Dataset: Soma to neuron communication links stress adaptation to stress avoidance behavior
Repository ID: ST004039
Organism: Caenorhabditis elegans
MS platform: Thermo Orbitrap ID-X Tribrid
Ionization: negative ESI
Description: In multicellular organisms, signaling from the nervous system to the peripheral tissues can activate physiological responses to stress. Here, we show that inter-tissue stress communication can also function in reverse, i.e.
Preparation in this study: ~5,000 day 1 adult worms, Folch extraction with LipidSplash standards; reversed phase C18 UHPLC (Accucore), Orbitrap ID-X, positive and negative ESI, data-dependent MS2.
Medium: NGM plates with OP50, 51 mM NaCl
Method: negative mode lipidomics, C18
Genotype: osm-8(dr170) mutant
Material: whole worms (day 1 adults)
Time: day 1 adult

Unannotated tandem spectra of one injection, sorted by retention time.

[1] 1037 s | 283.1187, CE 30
201.025 100

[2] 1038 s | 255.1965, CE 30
255.198 9
255.233 100
255.259 2

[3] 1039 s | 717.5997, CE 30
112.704 39
179.363 36
269.250 100
419.588 43
657.610 95

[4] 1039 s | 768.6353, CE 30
87.009 9
112.986 93
122.018 9
145.050 18
146.073 9
295.264 100
307.265 47
309.280 50
661.862 10

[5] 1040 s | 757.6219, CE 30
121.948 8
139.869 8
140.012 33
181.071 8
220.007 8
281.250 13
295.266 26
296.268 18
563.270 8
757.618 100

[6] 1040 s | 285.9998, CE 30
59.014 100
62.200 19
80.562 16
130.776 18

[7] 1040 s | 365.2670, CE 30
57.960 14
59.014 19
161.821 12
283.264 100
365.269 29

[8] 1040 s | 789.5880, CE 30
121.029 100
471.659 14
648.199 17

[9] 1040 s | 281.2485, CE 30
281.141 1
281.183 1
281.249 100
281.331 1

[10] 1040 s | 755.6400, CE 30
179.903 40
229.935 41
295.266 100
393.769 33

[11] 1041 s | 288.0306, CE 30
59.014 100
185.963 5
203.973 13
227.973 15
228.982 5

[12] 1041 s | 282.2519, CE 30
78.378 5
84.116 6
131.374 5
131.387 6
201.028 7
208.428 6
282.253 100

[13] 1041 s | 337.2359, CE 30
59.091 28
115.678 29
137.338 31
186.571 35
201.617 30
255.234 100

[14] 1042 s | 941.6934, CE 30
128.010 14
138.946 14
141.017 100
281.717 14
596.012 13
785.657 20

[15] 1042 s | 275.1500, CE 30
59.014 77
95.067 36
143.072 42
275.153 100

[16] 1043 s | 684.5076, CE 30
193.212 24
249.100 54
437.012 22
607.096 26
623.577 30
624.585 100

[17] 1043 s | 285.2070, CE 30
59.014 100
87.009 23
267.194 24
285.209 87

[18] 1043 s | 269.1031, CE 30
54.957 81
58.964 100
72.993 81
169.190 79

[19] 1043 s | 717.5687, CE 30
109.090 34
255.233 45
269.248 100
482.040 44
523.658 41

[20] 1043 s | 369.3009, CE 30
59.014 100
99.009 54
260.320 24

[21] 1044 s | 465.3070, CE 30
59.014 100
61.988 13
71.877 11
405.288 33

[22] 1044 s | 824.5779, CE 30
281.249 5
295.264 100
295.307 4
296.268 6
446.304 3
464.317 7
742.578 23
743.578 6

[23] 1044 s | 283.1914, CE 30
201.026 100

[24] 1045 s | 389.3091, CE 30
59.014 100
68.930 2
87.009 5
369.283 4

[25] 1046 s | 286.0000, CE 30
59.014 100
77.001 18
180.214 15
215.939 16

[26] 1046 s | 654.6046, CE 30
83.975 18
418.454 17
598.497 18
654.605 100

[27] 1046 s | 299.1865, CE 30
59.014 65
217.003 100
257.213 25
299.189 62

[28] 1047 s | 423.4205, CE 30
61.988 8
66.099 5
423.424 100

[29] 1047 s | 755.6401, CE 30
90.211 75
114.368 70
222.811 83
281.250 100
540.199 69

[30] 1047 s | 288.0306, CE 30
59.014 100
185.963 5
203.973 11
227.973 17
228.981 4

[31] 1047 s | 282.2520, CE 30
53.374 7
63.225 7
66.966 9
67.407 9
201.025 11
282.251 100

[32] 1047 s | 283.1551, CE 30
201.026 100
283.157 71

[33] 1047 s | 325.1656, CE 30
50.583 83
67.617 100
71.430 99
101.083 98
111.714 91
146.217 85
162.436 91

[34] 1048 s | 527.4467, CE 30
61.988 5
109.903 3
256.223 3
527.447 100

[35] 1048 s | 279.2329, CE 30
74.830 10
78.584 9
85.321 9
90.369 9
155.911 10
186.792 10
239.506 9
248.515 10
279.234 100

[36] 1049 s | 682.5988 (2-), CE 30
301.388 12
622.580 100
789.631 13
946.358 11

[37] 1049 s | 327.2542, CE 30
50.977 20
59.014 48
87.008 26
113.061 28
149.158 21
271.144 21
327.256 100

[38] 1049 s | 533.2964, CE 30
109.874 79
118.273 100
156.473 83
164.650 85
273.104 89
364.547 88
464.163 86

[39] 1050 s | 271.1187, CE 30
59.014 25
271.120 100

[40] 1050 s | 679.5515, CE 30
77.009 94
181.895 100
387.130 96
442.293 88

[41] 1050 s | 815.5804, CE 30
108.989 11
109.484 10
112.813 11
114.772 10
168.043 100
304.623 12
415.600 11

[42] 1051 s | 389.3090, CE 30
59.014 100
87.009 4
329.158 3
369.287 4

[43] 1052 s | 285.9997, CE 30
55.912 15
59.014 100
69.975 18

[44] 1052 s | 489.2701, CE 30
59.014 100
61.988 50
87.009 46
102.920 39
143.073 50
233.276 43

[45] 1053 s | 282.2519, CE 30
58.844 6
79.702 6
83.690 7
104.363 6
110.972 7
282.253 100

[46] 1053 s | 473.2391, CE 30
59.014 100
61.988 27
113.061 29
143.073 37

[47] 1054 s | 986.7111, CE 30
342.093 91
414.922 100
634.575 96

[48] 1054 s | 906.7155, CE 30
214.006 15
295.264 100
637.778 17
744.591 83

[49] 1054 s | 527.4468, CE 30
59.014 5
61.988 9
86.030 4
337.804 4
441.746 4
477.056 4
527.448 100

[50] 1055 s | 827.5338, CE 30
100.934 6
106.853 2
158.976 5
168.210 2
295.264 100
296.268 72
426.925 3
429.918 2
448.320 4
449.322 3
466.330 9
467.335 7
582.044 2
744.590 6
745.596 52
746.589 3

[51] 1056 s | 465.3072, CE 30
56.958 10
59.014 100
61.988 14
405.288 26

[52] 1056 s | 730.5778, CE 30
108.990 8
202.127 9
269.250 38
281.248 100
336.090 9
730.580 11

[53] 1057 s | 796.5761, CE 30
100.934 100
150.389 12
158.976 80
379.885 13

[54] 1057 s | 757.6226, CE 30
140.012 62
295.267 27
639.863 23
757.624 100

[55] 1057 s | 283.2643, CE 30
201.025 1
283.264 100

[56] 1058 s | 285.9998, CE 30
53.911 15
59.014 100
187.005 17
202.889 19
225.978 18

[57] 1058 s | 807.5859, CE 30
105.908 18
295.265 100
548.638 16
744.596 42

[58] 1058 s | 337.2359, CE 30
52.892 19
64.178 18
79.033 19
88.649 16
255.200 24
255.233 100

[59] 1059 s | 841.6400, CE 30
116.055 80
122.791 100
135.738 82

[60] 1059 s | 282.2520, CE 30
54.650 7
81.664 7
97.344 8
201.025 13
207.767 8
282.252 100

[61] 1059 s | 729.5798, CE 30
91.890 9
137.962 8
269.251 9
281.249 100
288.714 9
384.354 9
427.403 9
466.331 13
669.623 22
670.631 48

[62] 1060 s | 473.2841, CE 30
59.014 35
87.009 12
263.895 10
473.284 100

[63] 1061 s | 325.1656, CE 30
292.801 100
